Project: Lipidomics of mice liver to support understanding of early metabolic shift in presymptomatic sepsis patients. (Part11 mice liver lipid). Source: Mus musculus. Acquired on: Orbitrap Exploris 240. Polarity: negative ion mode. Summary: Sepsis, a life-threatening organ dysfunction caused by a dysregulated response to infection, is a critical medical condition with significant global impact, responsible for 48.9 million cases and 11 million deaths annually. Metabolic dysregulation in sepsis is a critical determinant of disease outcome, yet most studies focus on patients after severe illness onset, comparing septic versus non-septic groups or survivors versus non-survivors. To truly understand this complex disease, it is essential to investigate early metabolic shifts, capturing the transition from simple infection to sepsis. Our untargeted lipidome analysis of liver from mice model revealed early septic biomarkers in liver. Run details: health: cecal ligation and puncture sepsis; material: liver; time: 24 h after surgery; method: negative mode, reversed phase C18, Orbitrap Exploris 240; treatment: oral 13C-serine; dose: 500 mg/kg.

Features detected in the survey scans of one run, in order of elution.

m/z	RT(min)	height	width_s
1080.188	12.72	6.9e4	11
367.906	12.72	6.0e4	3
1081.170	12.73	1.1e5	12
1011.201	12.73	9.6e4	11
794.570	12.74	2.5e5	13
502.859	12.74	1.4e5	159
1083.164	12.74	8.0e4	13
220.814	12.75	7.4e4	151
288.936	12.78	2.6e5	183
200.859	12.79	8.4e4	7
230.843	12.80	6.7e4	31
434.872	12.82	1.3e5	156
610.541	12.87	2.2e5	12
818.570	12.87	1.0e5	10
627.531	12.88	5.6e4	12
205.840	12.89	3.3e5	150
239.949	12.89	1.2e5	3
221.889	12.89	7.4e4	5
219.892	12.89	7.2e4	54
352.854	12.89	5.9e4	4
600.513	12.90	8.8e4	12
882.622	12.95	8.9e4	17
248.900	12.97	1.4e5	164
296.882	12.98	5.8e4	152
1081.172	12.99	1.2e5	10
1083.165	13.00	1.1e5	8
729.563	13.03	1.6e5	10
239.949	13.03	1.5e5	3
1082.168	13.03	1.2e5	9
303.939	13.03	9.8e4	76
1102.089	13.03	8.7e4	5
1029.194	13.03	7.5e4	9
1100.090	13.03	6.8e4	6
876.145	13.03	6.7e4	9
352.854	13.03	5.9e4	2
512.166	13.04	6.2e4	8
875.145	13.05	7.4e4	7
728.559	13.06	3.5e5	11
1079.188	13.06	1.1e5	5
1028.192	13.06	1.0e5	7
1030.191	13.06	8.0e4	7
1001.171	13.06	7.9e4	9
877.144	13.06	6.8e4	5
777.345	13.06	5.8e4	6
969.192	13.06	5.7e4	7
752.341	13.10	3.1e5	7
797.480	13.10	1.0e5	4
762.369	13.10	9.5e4	7
775.347	13.10	7.7e4	6
680.516	13.10	7.3e4	5
671.484	13.10	7.1e4	5
1185.735	13.10	6.0e4	4
681.512	13.11	2.8e5	5
749.499	13.11	2.3e5	5
753.473	13.11	2.2e5	5
492.109	13.11	1.2e5	27
756.336	13.11	1.2e5	7
498.847	13.12	7.6e4	99
608.330	13.13	1.0e5	7
430.859	13.13	8.5e4	155
294.954	13.13	6.7e4	3
326.188	13.13	6.0e4	9
794.570	13.15	1.6e5	4
440.889	13.16	3.5e5	180
926.610	13.16	2.7e5	6
1219.217	13.16	2.6e5	5
790.596	13.16	1.7e5	4
848.593	13.16	1.3e5	2
1213.158	13.16	1.2e5	5
212.911	13.16	1.1e5	33
1142.238	13.16	9.9e4	5
225.025	13.17	2.6e5	4
203.074	13.17	2.6e5	4
800.625	13.17	2.6e5	5
1203.135	13.17	2.3e5	5
812.542	13.17	2.0e5	5
339.200	13.17	2.0e5	14
1143.238	13.17	1.6e5	4
1238.139	13.17	1.6e5	6
1100.193	13.17	1.4e5	4
1242.136	13.17	1.4e5	4
1237.223	13.17	1.4e5	5
890.627	13.17	1.2e5	5
1062.139	13.17	1.1e5	5
884.637	13.17	1.1e5	7
1216.102	13.17	1.0e5	5
988.579	13.17	9.8e4	5
370.886	13.17	9.7e4	5
660.825	13.17	9.1e4	3
227.492	13.17	8.8e4	5
240.059	13.18	3.3e5	5
224.027	13.18	3.3e5	3
1071.165	13.18	2.8e5	5
1214.248	13.18	2.7e5	5
241.057	13.18	2.6e5	4
1198.180	13.18	2.3e5	4
201.071	13.18	2.3e5	3
1225.148	13.18	2.2e5	5
1125.268	13.18	2.2e5	5
297.047	13.18	2.1e5	5
1211.263	13.18	2.0e5	3
1140.155	13.18	1.9e5	7
644.850	13.18	1.6e5	5
894.157	13.18	1.5e5	6
1213.249	13.18	1.5e5	5
1182.206	13.18	1.3e5	5
1112.249	13.18	1.2e5	5
1061.137	13.18	8.9e4	3
566.835	13.18	8.8e4	19
1224.147	13.18	8.7e4	5
1001.171	13.20	2.9e5	3
636.557	13.20	2.0e5	4
1201.138	13.20	2.0e5	5
576.863	13.20	1.7e5	39
994.597	13.20	8.5e4	6
265.148	13.20	7.6e4	7
460.874	13.20	6.0e4	6
1079.188	13.21	3.3e5	5
508.876	13.21	2.2e5	182
377.273	13.21	1.9e5	24
803.105	13.21	1.6e5	3
707.527	13.21	1.5e5	3
1142.152	13.21	1.5e5	5
893.155	13.21	1.2e5	10
294.885	13.21	1.1e5	23
1030.189	13.21	9.9e4	3
838.556	13.21	7.8e4	7
1207.717	13.22	1.4e5	5
779.489	13.22	8.8e4	3
424.911	13.22	7.5e4	22
356.923	13.22	6.5e4	22
278.908	13.22	5.6e4	21
662.573	13.23	2.4e5	4
652.544	13.23	1.5e5	5
991.203	13.23	1.2e5	3
653.547	13.23	1.1e5	3
207.837	13.24	1.0e5	18
679.562	13.24	8.7e4	3
229.920	13.24	7.1e4	20
730.560	13.24	5.7e4	3
1011.200	13.25	2.3e5	4
494.106	13.26	1.1e5	9
911.647	13.26	1.1e5	4
504.134	13.26	8.5e4	12
820.585	13.27	1.4e5	5
1163.217	13.27	6.2e4	4
817.644	13.28	3.5e5	5
862.557	13.28	2.4e5	4
494.245	13.28	1.9e5	27
565.281	13.28	1.5e5	26
608.330	13.28	1.5e5	22
930.545	13.28	9.0e4	4
885.631	13.28	8.7e4	5
857.674	13.28	7.9e4	4
924.528	13.28	6.8e4	3
348.984	13.28	5.7e4	8
852.655	13.29	1.1e5	3
842.627	13.29	6.4e4	3
616.224	13.30	8.4e4	22
308.907	13.30	7.0e4	20
242.898	13.30	6.3e4	19
892.642	13.31	1.5e5	5
261.892	13.31	9.7e4	22
205.840	13.31	8.9e4	13
688.588	13.33	1.2e5	5
678.557	13.33	9.8e4	5
263.889	13.34	6.1e4	21
228.960	13.34	5.9e4	22
215.868	13.35	6.2e4	10
609.557	13.36	2.0e5	8
677.544	13.36	7.3e4	8
234.912	13.36	5.8e4	15
846.621	13.37	2.6e5	5
599.528	13.37	9.3e4	8
626.547	13.37	8.2e4	9
634.822	13.37	6.8e4	21
612.557	13.37	6.8e4	4
607.328	13.38	3.3e5	24
1154.188	13.38	9.4e4	5
467.190	13.38	9.4e4	10
255.822	13.38	8.6e4	16
1016.198	13.38	7.9e4	3
1179.192	13.38	7.8e4	7
650.868	13.38	7.6e4	16
306.937	13.38	6.6e4	21
1290.171	13.38	6.0e4	21
914.609	13.38	5.8e4	5
828.591	13.39	2.5e5	5
1088.156	13.39	1.8e5	5
1119.208	13.39	1.2e5	4
1139.154	13.40	3.3e5	5
870.562	13.40	1.8e5	5
1063.136	13.40	1.6e5	5
1084.145	13.40	1.5e5	5
1061.138	13.40	1.4e5	5
1230.205	13.40	1.4e5	5
846.565	13.40	1.1e5	4
935.111	13.40	8.8e4	5
938.549	13.40	7.8e4	4
896.579	13.40	5.6e4	3
